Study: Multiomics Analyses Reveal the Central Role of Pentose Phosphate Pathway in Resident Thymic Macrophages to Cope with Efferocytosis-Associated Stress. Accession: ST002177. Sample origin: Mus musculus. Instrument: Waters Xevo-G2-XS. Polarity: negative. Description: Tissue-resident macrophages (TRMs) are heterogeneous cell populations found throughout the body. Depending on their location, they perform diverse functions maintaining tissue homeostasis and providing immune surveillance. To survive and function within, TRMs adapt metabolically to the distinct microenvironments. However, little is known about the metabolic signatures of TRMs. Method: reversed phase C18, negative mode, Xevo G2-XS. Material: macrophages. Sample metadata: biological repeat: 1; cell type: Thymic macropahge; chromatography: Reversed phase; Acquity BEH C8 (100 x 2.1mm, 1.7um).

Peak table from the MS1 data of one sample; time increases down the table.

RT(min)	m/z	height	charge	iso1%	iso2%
0.20	118.998	1.9e3	-	-	-
0.37	95.984	1.9e3	-	-	-
0.59	116.929	1.3e4	-	-	-
0.59	172.961	6.9e3	-	-	-
0.59	194.952	1.7e3	-	-	-
0.62	154.960	6.2e3	-	-	-
0.62	195.906	4.4e3	-	-	-
0.64	194.906	3.7e4	-	-	-
0.64	177.903	3.7e3	-	-	-
0.64	272.884	3.1e3	-	-	-
0.64	196.905	2.4e3	-	-	-
0.67	191.020	6.5e4	-	-	-
0.70	323.029	1.1e4	-	-	-
0.72	362.051	2.2e4	-	-	-
0.72	606.076	2.1e4	-	-	-
0.73	386.033	3.7e4	-	-	-
0.88	400.867	4.7e5	-	-	-
0.88	334.896	2.3e5	-	-	-
0.88	612.797	2.1e5	-	-	-
0.88	162.960	1.9e5	-	-	-
0.88	228.932	1.7e5	-	-	-
0.88	824.725	1.6e5	-	-	-
0.88	268.925	1.5e5	-	-	-
0.88	440.861	1.4e5	-	-	-
0.88	930.689	1.2e5	-	-	-
0.88	546.826	1.2e5	-	-	-
0.88	506.833	8.6e4	-	-	-
0.88	480.854	4.8e4	-	-	-
0.88	652.790	3.7e4	-	-	-
0.97	154.062	7.4e3	-	-	-
1.03	134.895	2.5e3	-	-	-
1.03	194.951	2.2e3	-	-	-
1.03	180.840	2.1e3	-	-	-
1.27	272.883	1.9e3	-	-	-
1.33	154.959	6.3e3	-	-	-
1.33	196.904	1.8e3	-	-	-
1.36	95.980	2.1e3	-	-	-
1.36	96.978	1.7e3	-	-	-
1.38	172.961	6.9e3	-	-	-
1.40	250.947	2.3e3	-	-	-
1.41	254.919	1.8e3	-	-	-
1.45	267.073	4.7e4	-	-	-
1.45	135.031	2.4e4	-	-	-
1.50	232.935	2.6e3	-	-	-
1.55	272.883	2.1e3	-	-	-
1.61	194.906	3.0e4	-	-	-
1.61	195.906	3.9e3	-	-	-
1.65	99.926	1.8e3	-	-	-
1.73	232.936	2.3e3	-	-	-
1.76	378.133	4.5e3	-	-	-
1.81	177.903	3.3e3	-	-	-
1.81	196.904	1.9e3	-	-	-
1.88	130.087	8.6e3	-	-	-
2.04	96.977	1.9e3	-	-	-
2.11	550.208	5.7e4	-	-	-
2.13	277.129	3.7e3	-	-	-
2.19	204.124	1.5e4	-	-	-
2.28	171.103	6.0e3	-	-	-
2.29	375.202	3.0e3	-	-	-
2.36	250.947	2.3e3	-	-	-
2.39	177.055	2.4e4	-	-	-
2.41	151.041	3.8e3	-	-	-
2.59	180.840	2.3e3	-	-	-
2.63	99.926	2.3e3	-	-	-
2.64	135.971	2.4e3	-	-	-
2.69	177.903	3.4e3	-	-	-
2.71	195.906	3.9e3	-	-	-
2.72	194.906	3.0e4	-	-	-
2.76	116.929	1.6e4	-	-	-
2.86	176.843	3.7e3	-	-	-
2.86	180.840	3.3e3	-	-	-
2.86	171.139	2.7e3	-	-	-
2.86	95.980	2.5e3	-	-	-
2.86	99.926	2.1e3	-	-	-
2.86	96.978	2.0e3	-	-	-
2.94	146.966	3.0e3	-	-	-
2.98	149.995	2.6e3	-	-	-
3.04	171.139	1.2e5	-	-	-
3.16	96.977	2.4e3	-	-	-
3.19	95.981	2.7e3	-	-	-
3.20	271.227	5.4e3	-	-	-
3.32	94.981	1.1e5	-	-	-
3.42	269.212	5.5e3	-	-	-
3.42	172.959	4.4e3	-	-	-
3.52	178.842	6.9e3	-	-	-
3.52	180.840	2.9e3	-	-	-
3.54	213.186	3.2e4	-	-	-
3.54	95.980	2.6e3	-	-	-
3.55	297.243	7.0e3	-	-	-
3.57	154.960	2.3e3	-	-	-
3.70	227.202	7.6e5	1	12	-
3.75	149.994	4.7e3	-	-	-
3.77	256.235	6.3e3	-	-	-
3.82	297.152	3.0e5	1	14	-
3.85	265.148	2.1e6	-	-	-
3.87	253.217	4.0e5	1	12	-
3.90	241.217	3.2e5	-	-	-
3.92	146.966	1.4e4	-	-	-
3.97	311.168	8.8e5	1	13	3
3.97	279.232	1.6e5	-	-	-
3.97	396.147	1.4e4	-	-	-
3.97	281.248	1.2e4	-	-	-
4.08	256.237	2.8e6	-	-	-
4.10	255.234	3.8e6	-	-	-
4.14	325.184	9.9e5	1	15	3
4.22	281.248	8.5e5	1	15	-
4.30	339.199	6.6e5	1	16	-
4.32	269.248	4.5e5	-	-	-
4.40	283.264	2.4e5	-	-	-
4.43	256.236	7.0e3	-	-	-
4.45	325.184	7.3e3	-	-	-
4.53	284.267	2.6e6	-	-	-
4.68	146.966	1.3e4	-	-	-
4.80	352.358	1.2e4	-	-	-
4.84	297.279	3.6e4	-	-	-
4.88	616.471	1.3e4	-	-	-
5.01	377.272	5.5e4	-	-	-
5.01	313.257	1.8e4	-	-	-
5.03	331.267	1.2e6	1	21	6
5.03	445.353	1.5e4	-	-	-
5.11	205.160	3.1e6	-	-	-
5.19	265.147	1.3e5	-	-	-
5.19	325.184	5.3e4	-	-	-
5.23	819.518	2.8e6	1	42	-
5.23	845.534	4.9e5	-	-	-
5.23	871.548	1.2e5	-	-	-
5.24	821.532	1.1e6	1	39	-
5.26	883.532	7.5e5	-	-	-
5.36	885.550	5.4e6	1	50	12
5.39	747.516	5.2e5	-	-	-
5.46	766.539	3.9e4	-	-	-
5.51	843.550	2.3e4	-	-	-
5.51	821.565	2.2e4	-	-	-
5.52	847.580	1.7e4	-	-	-
5.74	149.994	5.5e4	-	-	-
5.81	266.150	1.2e4	-	-	-
5.84	293.178	2.4e4	-	-	-
5.84	761.551	9.7e3	-	-	-
5.84	160.911	6.2e3	-	-	-
5.86	325.183	4.5e4	1	17	-
5.86	146.966	1.1e4	-	-	-
5.86	350.125	6.5e3	-	-	-
5.86	297.152	6.4e3	-	-	-
5.87	311.168	3.2e4	-	-	-
5.87	339.199	3.0e4	-	-	-
5.92	734.532	1.6e4	-	-	-
5.94	135.971	1.0e5	-	-	-
6.14	821.496	5.4e4	1	46	-
6.17	178.842	2.3e4	-	-	-
6.17	118.924	1.9e4	-	-	-
6.17	134.895	1.7e4	-	-	-
6.17	176.843	1.3e4	-	-	-
6.17	116.929	1.3e4	-	-	-
6.17	180.840	8.7e3	-	-	-
6.24	753.547	1.0e5	-	-	-
6.24	795.590	1.0e5	-	-	-
6.31	135.971	1.2e4	-	-	-
6.31	162.960	1.1e4	-	-	-
6.35	146.966	2.0e4	-	-	-
6.37	255.231	4.2e3	-	-	-
6.41	253.216	1.1e4	-	-	-
6.41	194.906	4.2e3	-	-	-
6.67	118.009	3.8e3	-	-	-
6.67	180.840	3.4e3	-	-	-
6.67	95.980	3.1e3	-	-	-
6.69	96.977	2.9e3	-	-	-
6.72	154.960	1.7e4	-	-	-
6.77	118.924	2.2e3	-	-	-
6.83	232.936	5.5e3	-	-	-
6.85	194.951	3.6e3	-	-	-
6.94	254.919	3.5e3	-	-	-
7.10	162.960	2.7e3	-	-	-
7.25	192.911	1.9e3	-	-	-
7.38	194.953	2.3e3	-	-	-
7.70	162.960	1.7e3	-	-	-
7.83	146.966	1.7e3	-	-	-
7.88	180.840	1.5e3	-	-	-
7.93	118.993	1.4e3	-	-	-
8.36	194.943	1.8e3	-	-	-
8.46	254.918	1.7e3	-	-	-
8.53	194.952	1.8e3	-	-	-
8.54	180.840	1.6e3	-	-	-
8.69	117.929	1.6e3	-	-	-
